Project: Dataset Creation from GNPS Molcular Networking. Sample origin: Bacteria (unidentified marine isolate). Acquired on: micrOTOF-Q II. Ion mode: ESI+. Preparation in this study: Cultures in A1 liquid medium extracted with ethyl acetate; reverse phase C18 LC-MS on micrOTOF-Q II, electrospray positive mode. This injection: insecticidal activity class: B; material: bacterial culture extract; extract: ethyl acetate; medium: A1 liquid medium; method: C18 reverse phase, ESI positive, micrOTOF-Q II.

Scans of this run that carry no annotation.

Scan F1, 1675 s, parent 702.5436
peak_mz Int.
133.0910 121
315.2948 91
352.3419 110
441.2673 107
485.3020 96
503.2964 999
504.3068 227
515.2358 112
613.4152 115
685.5095 812
686.5078 393
687.5161 102
689.4971 167
700.5074 157

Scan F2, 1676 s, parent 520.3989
peak_mz Int.
117.0900 356
270.0786 426
288.0798 999
291.2058 244
293.2291 180
300.0797 219
327.2414 186
344.0808 268
387.1900 274
404.1389 183
407.3026 189
503.2831 329
517.3746 615
518.3950 527

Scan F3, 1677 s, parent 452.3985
peak_mz Int.
85.0923 74
98.9849 209
112.0733 128
133.0854 78
299.2529 675
300.2627 227
347.2988 132
352.3472 169
391.3245 134
416.3998 74
435.3621 999
436.3793 188
437.3741 206
450.3514 406

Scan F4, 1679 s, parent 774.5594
peak_mz Int.
255.2271 365
256.2329 127
353.2082 26
373.1152 34
374.2991 50
375.2441 27
397.2250 54
423.3122 54
547.1216 30
757.5301 261
758.5396 168
759.5181 53
761.4946 28
774.5518 999

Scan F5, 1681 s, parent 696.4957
peak_mz Int.
289.2831 403
299.7163 323
311.2805 545
425.2753 840
425.3800 477
427.3254 397
479.2814 483
508.2480 352
509.4579 999
516.2236 335
525.4543 335
573.3929 335
693.4423 431
694.4424 692

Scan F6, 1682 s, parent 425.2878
peak_mz Int.
365.1940 22
423.3068 999
425.2896 609

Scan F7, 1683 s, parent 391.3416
peak_mz Int.
107.0699 83
119.0823 68
148.0725 73
149.0208 107
265.0449 78
278.2523 67
309.1414 71
312.3168 67
357.2524 68
372.1621 76
373.1883 99
374.1991 71
377.3231 999
389.2860 297

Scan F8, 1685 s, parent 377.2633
peak_mz Int.
107.0748 30
120.0797 27
146.9015 30
261.2055 29
277.1341 22
277.9846 24
291.2386 28
317.1989 22
323.9329 24
341.2179 22
346.1727 28
375.3001 297
375.4519 24
377.2664 999

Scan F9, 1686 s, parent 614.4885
peak_mz Int.
133.0825 51
291.2297 95
315.2892 94
357.0562 48
399.2489 60
415.2518 782
416.2599 138
417.2504 50
525.3655 53
567.1442 77
597.4534 899
598.4599 302
599.4582 64
614.4848 999

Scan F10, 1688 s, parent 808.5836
peak_mz Int.
115.0704 133
275.1444 128
291.2345 125
308.2586 176
313.2679 130
377.2906 130
423.3336 151
424.2923 151
565.3646 156
625.2788 171
791.5464 153
792.5370 153
793.5234 163
808.5800 999

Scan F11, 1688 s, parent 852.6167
peak_mz Int.
291.2292 495
380.2560 439
381.1919 458
423.3051 700
424.1730 467
437.1905 495
451.2924 458
511.3654 486
515.2455 458
542.1619 495
574.1818 504
702.4899 999
788.6996 458
836.5594 486

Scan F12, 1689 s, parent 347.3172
peak_mz Int.
147.0553 248
151.1077 366
278.2447 209
286.2219 202
293.2854 287
307.0568 163
316.2125 91
322.9477 209
329.1952 98
331.1836 78
333.0864 98
333.3083 999
333.7687 118
345.2926 346

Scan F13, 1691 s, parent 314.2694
peak_mz Int.
90.0508 547
91.0518 121
93.0796 44
95.0816 336
109.0999 148
125.0648 44
132.0998 999
133.1125 45
181.0622 39
254.2163 104
272.2186 437
284.0926 112
312.1483 48
312.3644 102

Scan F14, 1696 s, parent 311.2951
peak_mz Int.
90.0513 999
91.0467 466
95.0790 743
106.0762 391
107.0809 496
109.0972 676
124.1072 210
128.1229 383
132.0949 563
135.0490 225
268.9975 218
272.2461 233
277.1036 443
309.1398 368

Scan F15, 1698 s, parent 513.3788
peak_mz Int.
133.0679 183
271.2298 181
285.2543 198
291.2170 172
304.1226 291
327.2403 773
328.1953 178
346.1423 248
423.1803 999
451.2814 189
496.3765 251
510.5266 220
511.4000 206
511.5593 350

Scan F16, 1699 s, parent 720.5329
peak_mz Int.
291.2187 110
292.2378 83
318.2556 80
335.2516 94
341.3346 91
355.2675 103
551.4965 128
569.4130 80
587.3962 69
627.4472 70
701.5193 72
703.4849 129
704.4926 90
720.5262 999

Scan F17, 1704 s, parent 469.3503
peak_mz Int.
98.9803 98
109.1025 23
299.2572 999
300.2638 100
435.2593 27
454.3578 69
467.2905 38

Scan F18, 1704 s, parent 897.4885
peak_mz Int.
255.2259 506
291.2222 544
356.1222 594
372.2435 582
378.2275 582
393.0575 569
438.0272 619
438.2012 557
453.2149 569
491.1056 569
529.3197 569
600.2767 999
684.3524 519
883.5843 531

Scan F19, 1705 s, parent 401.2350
peak_mz Int.
127.1054 116
154.0984 86
272.0883 741
274.0941 108
277.2275 216
278.2177 166
295.2222 244
347.2908 67
365.3033 115
366.3047 106
384.2510 64
385.0804 70
385.3935 65
399.3084 999

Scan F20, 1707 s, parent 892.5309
peak_mz Int.
120.0423 569
169.0846 924
299.2155 817
300.2239 580
326.2310 494
355.1287 827
375.1971 559
423.2984 999
485.3098 795
486.3151 537
493.2510 924
493.3584 516
672.4052 516
686.5755 601

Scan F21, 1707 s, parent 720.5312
peak_mz Int.
291.2334 81
299.1790 47
335.2517 64
377.2585 36
406.2950 26
443.2755 79
511.3569 48
551.5031 39
569.3986 223
570.4192 55
703.5024 187
704.5020 92
718.5360 42
720.5211 999

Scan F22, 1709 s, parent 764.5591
peak_mz Int.
121.0572 31
291.2263 62
335.2506 45
579.5213 25
613.4225 178
614.4313 68
615.4384 26
632.4344 21
671.4612 22
747.5200 115
748.5291 61
762.3215 22
762.4775 40
764.5484 999

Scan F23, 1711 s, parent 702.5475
peak_mz Int.
133.0876 189
341.3392 165
353.2216 178
423.2945 163
425.2900 399
426.2881 173
503.3182 480
511.4523 181
515.2287 178
517.4217 173
569.4011 194
685.5109 999
686.4995 434
700.5070 354

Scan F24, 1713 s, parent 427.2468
peak_mz Int.
95.0805 47
111.0414 28
287.1249 31
291.2206 63
292.2230 41
301.1343 92
315.1228 125
328.1505 36
365.1982 36
375.3436 29
385.3419 31
394.3534 45
425.2218 235
427.2476 999

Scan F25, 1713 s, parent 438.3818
peak_mz Int.
89.0545 60
105.0686 39
109.0981 50
123.0795 39
133.0860 137
255.0149 40
315.2938 47
315.3853 47
323.2137 40
324.0775 115
405.3385 44
421.3469 999
422.2521 47
422.3542 163

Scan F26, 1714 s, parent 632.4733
peak_mz Int.
269.1691 410
305.2437 386
335.2600 398
351.3045 491
355.2080 714
356.2056 355
375.2777 429
378.3221 480
441.3022 386
481.3435 659
615.4422 999
617.4162 488
629.4838 558
630.4612 402

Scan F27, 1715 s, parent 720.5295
peak_mz Int.
121.0637 24
291.2320 52
335.2545 55
425.3336 23
443.2591 76
569.4008 220
570.4105 71
627.4465 67
628.4446 31
703.4921 128
704.4995 84
705.4946 29
718.5027 23
720.5213 999

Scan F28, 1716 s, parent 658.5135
peak_mz Int.
115.0823 117
270.0302 64
271.2623 112
315.2791 131
377.3241 82
378.3131 57
395.3219 70
459.2773 306
521.4514 332
641.4818 949
642.4862 215
643.4778 61
656.4408 61
658.5040 999

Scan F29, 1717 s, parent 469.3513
peak_mz Int.
98.9777 110
109.0989 30
283.1702 35
299.2555 999
300.2581 100
307.2566 29
397.2967 40
415.3176 36
433.3098 44
435.2404 36
454.3712 60
467.2881 58
467.5302 57
469.3450 39

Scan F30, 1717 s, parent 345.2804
peak_mz Int.
97.0919 36
117.0634 52
120.0431 31
133.0901 30
145.0826 31
243.1555 32
255.2356 34
303.1539 31
309.2837 31
310.2633 36
328.2592 999
329.2628 324
330.2639 44
345.2838 256

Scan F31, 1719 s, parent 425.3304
peak_mz Int.
105.0554 21
291.2393 39
292.2291 23
365.1929 46
421.2062 21
423.3038 999

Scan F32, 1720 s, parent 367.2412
peak_mz Int.
95.0839 99
113.0109 43
116.0485 25
135.0494 21
231.1651 25
241.9130 30
259.2227 21
291.2765 35
310.1856 26
324.3261 67
331.3432 25
332.3026 23
365.2763 32
367.2381 999

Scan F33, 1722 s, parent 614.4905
peak_mz Int.
315.2865 144
355.0711 176
356.0714 320
357.0654 335
358.0677 103
415.2489 391
416.2553 128
421.3453 86
553.4379 86
597.4584 999
598.4595 239
599.4454 124
612.1918 89
612.4902 103

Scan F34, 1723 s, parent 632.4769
peak_mz Int.
269.1745 335
288.0855 195
291.2264 215
335.2496 319
345.2716 200
355.2231 419
414.3728 273
481.3419 934
499.3580 258
539.3794 269
615.4461 999
616.4473 484
617.4210 386
629.5204 198

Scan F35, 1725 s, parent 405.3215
peak_mz Int.
129.0384 227
255.2375 515
266.2153 209
270.0259 214
272.0941 183
321.2651 166
325.0294 183
329.1695 192
351.2899 231
367.2660 175
372.3000 157
386.3177 196
391.3402 528
403.2796 999

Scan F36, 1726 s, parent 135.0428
peak_mz Int.
91.0450 999
116.0408 437
120.0437 510

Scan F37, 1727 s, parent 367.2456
peak_mz Int.
89.0665 25
96.0344 32
107.0888 29
109.1033 38
122.1037 35
129.0672 28
307.2327 41
309.2286 24
315.2568 24
331.2648 29
349.3110 62
365.2492 34
365.7113 29
367.2465 999

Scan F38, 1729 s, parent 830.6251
peak_mz Int.
155.0503 208
284.1922 222
285.0289 251
292.2191 204
354.2495 222
367.2524 341
423.2979 999
424.3033 298
456.5546 251
483.1046 204
497.0715 218
501.2823 241
593.5553 526
813.5673 327

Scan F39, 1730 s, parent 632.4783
peak_mz Int.
121.0606 110
269.1804 102
291.2375 181
331.2672 140
335.2548 337
337.2029 149
355.2063 445
481.3487 518
482.3507 176
539.3941 194
615.4401 799
616.4587 265
617.4304 129
632.4713 999

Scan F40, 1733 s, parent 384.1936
peak_mz Int.
95.0784 144
109.0988 422
123.1158 157
251.1179 98
272.0639 344
273.2473 132
291.2664 403
292.2686 100
295.2144 117
309.2752 153
331.3037 134
349.3199 541
382.3970 182
384.1901 999

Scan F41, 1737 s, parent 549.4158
peak_mz Int.
109.1003 327
117.0964 752
285.2421 683
291.2120 924
309.2281 500
332.1719 368
333.1645 614
349.2595 425
407.2906 942
465.3530 350
515.3212 327
530.3746 425
540.3959 402
547.3590 999

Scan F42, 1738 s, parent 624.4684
peak_mz Int.
91.0564 27
101.0593 31
109.1015 34
281.2478 999
282.2495 116
357.1301 27
384.1919 63
413.3123 63
425.2400 30
427.3395 28
607.4374 223
608.4437 65
622.4262 39
624.4697 129

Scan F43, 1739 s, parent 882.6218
peak_mz Int.
106.0655 758
107.0946 810
281.2476 792
325.2985 999
348.2460 723
456.1776 775
493.0816 775
507.3084 810
523.3651 689
524.1142 930
554.3500 758
554.8662 913
671.5123 723
727.5187 723

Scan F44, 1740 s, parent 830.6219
peak_mz Int.
158.9603 120
269.2487 999
270.2514 115
281.0449 155
368.2582 108
418.1656 117
423.2823 122
425.2788 328
501.7461 148
593.5697 225
719.4314 117
741.4786 115
814.6137 162
815.5704 115

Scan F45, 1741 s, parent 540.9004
peak_mz Int.
270.0348 253
291.2437 205
292.0520 661
310.0585 197
327.1989 923
345.2748 287
357.1408 332
392.3279 217
426.1056 523
489.3139 222
523.3840 318
527.3978 284
538.5865 999
539.3759 355

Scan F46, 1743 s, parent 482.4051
peak_mz Int.
133.0842 150
177.1171 61
195.1230 79
271.2601 160
283.1758 701
284.1788 176
299.2587 83
300.2593 63
315.2826 144
447.3576 55
464.3323 50
465.3708 999
466.4062 105
480.5398 143

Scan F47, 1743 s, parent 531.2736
peak_mz Int.
91.0474 297
105.0725 397
119.0850 706
121.0643 382
291.2302 999
302.1075 228
311.1863 837
313.1964 390
329.2212 255
357.1378 259
515.3572 305
528.4494 235
529.3534 520
529.5213 297

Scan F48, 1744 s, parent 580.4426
peak_mz Int.
107.0835 25
281.2462 999
282.2523 127
311.2253 29
325.2619 34
327.2597 26
357.1439 25
371.2364 32
381.2194 30
419.3610 28
563.4054 71
564.4108 44
577.3284 29
578.3868 37

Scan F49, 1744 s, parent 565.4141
peak_mz Int.
262.2544 228
277.2142 323
281.2844 296
282.2858 267
285.2822 486
312.3256 202
313.2608 228
325.2761 252
329.3077 193
357.1387 999
429.2832 199
431.2952 205
562.5477 314
563.3304 190

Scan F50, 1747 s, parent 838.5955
peak_mz Int.
110.1230 305
135.0900 287
307.2592 808
325.2774 514
366.3120 305
423.3095 329
425.2728 293
432.3594 323
584.6390 317
637.3122 317
660.2796 999
680.6041 814
803.5215 287
825.5300 335

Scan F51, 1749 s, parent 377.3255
peak_mz Int.
54.0650 317
102.0504 348
105.0449 292
173.0574 348
203.0682 292
271.1344 273
299.2191 999
300.2250 286
331.2086 304
359.3091 385
361.3207 465
362.3372 267
375.2816 503
377.3262 304

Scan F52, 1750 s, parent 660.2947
peak_mz Int.
115.0776 104
130.1537 78
357.1569 71
377.3265 191
395.3320 65
459.3004 72
521.4551 598
522.4532 94
523.4678 58
640.3046 94
641.3289 61
657.4764 98
658.5004 308
660.2851 999

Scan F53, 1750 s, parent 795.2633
peak_mz Int.
325.2704 156
326.2789 143
434.1862 70
599.3592 71
605.5399 293
606.5531 365
607.5374 120
611.4216 71
612.0242 91
659.2841 616
660.2793 617
700.3069 170
732.4692 73
795.2596 999

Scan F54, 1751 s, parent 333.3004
peak_mz Int.
93.0622 999
96.0353 592
97.0531 629
100.9984 314
126.0563 851
151.0961 684
289.2657 684
292.3049 611
296.3005 389
299.1913 426
303.1895 684
314.1516 370
314.2663 796
331.2512 185

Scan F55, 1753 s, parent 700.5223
peak_mz Int.
269.2473 999
270.2537 152
311.2503 36
313.2735 38
401.3195 40
509.4649 65
510.4609 55
659.2837 602
660.2845 169
661.2869 60
683.4863 341
684.4915 97
685.5002 57
700.5183 735

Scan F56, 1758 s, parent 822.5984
peak_mz Int.
285.2251 138
307.2666 242
325.2747 134
353.2709 171
354.2596 134
357.1507 226
423.3049 583
424.3062 393
425.2599 134
613.4185 182
614.4273 399
805.5509 312
806.5569 263
822.5942 999

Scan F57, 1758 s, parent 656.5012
peak_mz Int.
115.0833 49
269.2471 999
270.2478 171
271.2574 36
337.0177 34
353.2748 32
377.3202 44
401.3263 43
637.3054 178
638.3173 110
639.4631 221
640.4670 74
641.4749 30
656.4944 485

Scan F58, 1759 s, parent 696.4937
peak_mz Int.
255.2265 176
256.2453 69
269.2487 999
270.0298 78
362.2861 72
398.1812 67
451.2356 67
509.4478 232
510.4649 71
617.4175 99
659.2936 140
678.3766 73
683.4975 408
694.3821 79

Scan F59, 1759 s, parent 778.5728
peak_mz Int.
95.0777 277
291.2197 216
305.2586 214
307.2626 999
417.3962 169
423.2881 160
449.2313 187
569.4107 474
570.4060 157
627.4777 174
761.5233 258
762.5557 304
763.5645 241
765.5470 400

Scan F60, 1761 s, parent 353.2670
peak_mz Int.
96.0855 749
121.0216 678
270.1173 696
271.2370 660
272.1893 678
274.8817 660
279.2176 714
313.2239 642
324.3200 714
326.1167 607
334.2863 642
337.2087 589
338.2023 642
351.2376 999

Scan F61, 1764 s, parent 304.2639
peak_mz Int.
90.9669 500
91.0508 890
99.0399 999
262.0622 803
285.6995 174
290.0999 239
301.6964 456

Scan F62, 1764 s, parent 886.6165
peak_mz Int.
101.0566 558
110.1067 589
255.2464 631
276.2422 484
297.1834 431
299.2435 536
337.2408 558
354.3088 473
357.1446 999
493.2466 442
515.3789 494
685.5197 620
708.6357 704
728.6999 494

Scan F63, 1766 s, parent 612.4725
peak_mz Int.
269.2464 573
270.2513 122
285.0113 113
299.0605 201
300.0615 87
355.0692 999
356.0708 451
357.0678 322
358.0688 88
373.0835 91
415.0341 107
595.4419 103
610.1827 140
612.4641 106

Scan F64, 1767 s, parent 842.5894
peak_mz Int.
255.2289 569
256.2331 194
272.2173 92
283.2697 112
290.1382 97
297.2925 90
409.3185 84
423.3093 99
450.3814 82
507.3640 85
612.4922 85
681.6418 135
732.4597 140
842.5815 999

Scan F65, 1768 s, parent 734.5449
peak_mz Int.
291.2223 68
307.2642 77
525.3730 133
526.3801 66
583.4242 61
593.5425 524
594.5541 214
717.5250 119
718.5255 66
721.5073 60
731.5645 70
732.5206 144
732.8223 98
734.5349 999

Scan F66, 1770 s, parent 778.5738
peak_mz Int.
135.0874 33
273.2145 31
291.2270 89
298.1288 33
329.2616 70
343.2092 30
569.4102 254
570.4156 108
571.4166 32
627.4414 43
628.4606 41
761.5402 140
762.5392 124
778.5634 999

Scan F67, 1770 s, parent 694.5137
peak_mz Int.
299.2498 43
307.2614 999
308.2645 240
329.2532 69
353.3000 45
439.3463 45
440.3331 46
537.4816 131
551.4844 57
677.4801 292
678.4761 136
692.2974 59
692.5016 67
694.5074 663

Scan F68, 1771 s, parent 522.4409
peak_mz Int.
270.0704 627
270.3085 123
288.0879 999
289.0877 269
300.0862 94
327.1953 98
329.2423 89
330.1257 219
344.0822 93
386.1194 102
404.1363 165
446.1617 98
520.1793 730
520.3284 158

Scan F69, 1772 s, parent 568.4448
peak_mz Int.
269.2458 999
270.2509 186
271.2509 24
325.1975 24
357.1472 114
358.1430 26
371.2255 39
398.1718 24
551.4131 133
552.4149 54
553.4216 29
565.6068 25
566.3394 47
566.6091 69

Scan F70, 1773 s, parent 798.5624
peak_mz Int.
184.0693 26
194.9959 36
255.2342 319
256.2390 147
257.2370 37
283.2507 29
297.2773 25
387.3103 47
421.2440 36
554.3359 24
675.4714 46
732.4071 23
782.5104 35
798.5549 999

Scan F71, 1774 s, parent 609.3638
peak_mz Int.
269.2457 187
281.0490 53
285.0099 92
299.0594 169
300.0620 56
355.0697 999
356.0684 350
357.0660 153
371.1000 62
373.0822 63
415.0395 61
489.0537 65
595.4402 68
609.3610 216

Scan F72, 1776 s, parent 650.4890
peak_mz Int.
283.2668 32
307.2616 999
308.2637 246
309.2628 33
351.2895 30
355.2619 58
380.3297 182
381.3412 52
439.3340 34
509.4617 26
633.4544 179
634.4617 72
637.2973 24
648.4280 37

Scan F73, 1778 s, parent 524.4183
peak_mz Int.
269.2477 999
270.2474 180
271.2386 24
283.2712 22
327.1998 40
507.3979 71
509.3866 23
522.5942 125

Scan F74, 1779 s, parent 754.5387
peak_mz Int.
255.2335 176
256.2332 49
289.1655 30
387.3074 33
431.3398 18
499.3575 22
509.3148 20
543.3732 18
565.5092 19
587.4140 21
615.4133 24
616.4236 20
737.4932 20
754.5289 999

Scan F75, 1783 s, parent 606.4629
peak_mz Int.
281.0508 40
285.0068 84
299.0645 162
307.2632 553
308.2611 126
355.0691 999
371.1042 78
373.0790 49
415.0374 96
418.9940 82
489.0529 76
577.1249 65
589.4299 59
590.4293 35

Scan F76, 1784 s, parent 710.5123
peak_mz Int.
109.1091 22
255.2309 234
256.2293 80
376.3189 28
387.3095 30
465.2621 87
466.2696 32
499.3619 31
543.3842 48
587.4225 28
675.4669 24
693.4946 31
707.4496 22
710.5017 999

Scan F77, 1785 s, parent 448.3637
peak_mz Int.
99.0450 463
105.0646 505
252.2320 421
281.2430 421
293.1747 536
294.9544 515
309.1942 610
313.2271 410
375.2164 526
413.2812 452
432.2789 410
433.1559 400
446.3192 799
448.3599 999

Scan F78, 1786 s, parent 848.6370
peak_mz Int.
99.0792 527
259.2174 527
306.1071 549
319.1680 505
325.2786 659
341.3380 999
376.3159 527
377.3394 527
496.3382 527
515.3381 505
547.3828 527
736.4797 780
737.4261 582
832.5765 900

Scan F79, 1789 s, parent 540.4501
peak_mz Int.
133.0873 61
270.0216 58
292.0524 105
327.2007 999
328.2066 153
389.1727 38
426.1069 38
431.1440 37
509.1948 79
510.1915 206
511.2075 115
537.4089 41
537.5864 54
538.5908 672

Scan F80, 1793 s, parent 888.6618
peak_mz Int.
121.1001 580
139.1142 540
283.2555 972
360.2904 648
389.1179 607
413.2668 756
479.2387 554
507.3772 675
554.3719 607
680.0002 688
753.5773 621
755.5227 648
778.5318 999
872.6426 607

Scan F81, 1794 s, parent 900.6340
peak_mz Int.
255.2223 999
256.2388 969
259.1869 421
334.7528 338
357.2858 330
455.8781 346
462.2396 406
462.5452 338
500.7029 330
502.4149 323
569.4048 383
693.3615 346
767.4861 346
886.5602 330

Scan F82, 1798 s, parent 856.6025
peak_mz Int.
94.0680 108
99.0366 281
255.2313 999
256.2341 642
257.2349 249
262.2636 112
376.2615 110
387.3145 110
388.2927 144
423.2914 122
460.2139 108
467.3327 137
543.3049 112
856.5980 805

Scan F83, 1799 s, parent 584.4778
peak_mz Int.
133.0813 33
283.2590 70
284.2614 30
311.2388 23
327.2087 42
353.2174 20
371.2289 999
372.2289 178
373.1097 27
373.2356 33
423.2951 21
567.4259 26
582.3909 40
584.4766 145

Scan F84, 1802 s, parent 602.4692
peak_mz Int.
305.2402 831
307.2601 400
311.1822 482
312.1902 273
313.2739 241
325.2094 209
335.2459 256
356.2951 272
441.3185 999
442.3391 272
451.3346 215
585.4322 949
586.4297 436
600.4430 306

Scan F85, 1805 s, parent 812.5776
peak_mz Int.
99.0413 27
107.0829 31
109.0976 26
255.2308 403
256.2327 130
257.2368 49
259.1639 27
303.1763 34
304.1832 32
387.3029 38
479.3057 23
601.4297 23
796.5568 24
812.5687 999

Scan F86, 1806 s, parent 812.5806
peak_mz Int.
109.1021 94
125.0928 102
215.1318 79
255.2324 999
256.2321 773
257.2359 104
259.1524 124
303.1766 99
387.3062 72
388.3147 80
567.3310 92
646.4683 74
652.5705 109
778.5424 69

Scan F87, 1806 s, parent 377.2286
peak_mz Int.
117.0487 184
118.0610 106
156.1374 533
157.1446 160
160.0801 135
279.0945 130
286.2520 128
299.2519 147
300.2401 199
318.2429 162
341.2791 999
359.2888 137
361.2778 152
375.3029 189

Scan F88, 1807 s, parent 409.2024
peak_mz Int.
95.0510 265
107.0836 227
109.1008 238
156.1425 340
251.0440 578
294.1924 275
311.2912 259
313.2897 400
376.2927 238
377.3392 248
392.1154 427
393.3568 421
407.3088 686
409.2039 999

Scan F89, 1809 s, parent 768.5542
peak_mz Int.
255.2312 264
256.2385 70
303.1808 25
347.1944 14
377.2271 41
387.3112 29
391.2307 16
469.3413 17
523.3071 36
579.5457 23
645.4537 18
751.5184 19
766.5314 34
768.5460 999

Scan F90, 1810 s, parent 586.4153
peak_mz Int.
283.2622 999
284.2574 231
291.2299 118
312.1874 81
313.2692 89
354.3844 78
355.2171 91
371.2250 261
372.2298 122
373.2368 96
502.3026 73
583.3704 127
584.3535 111
584.4876 203

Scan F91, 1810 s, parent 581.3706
peak_mz Int.
115.0733 62
117.0899 46
280.2285 39
291.2143 93
309.2251 35
310.2214 36
320.2339 39
349.2526 76
371.2318 149
372.2431 41
407.2935 68
425.3084 38
579.3926 54
581.3635 999
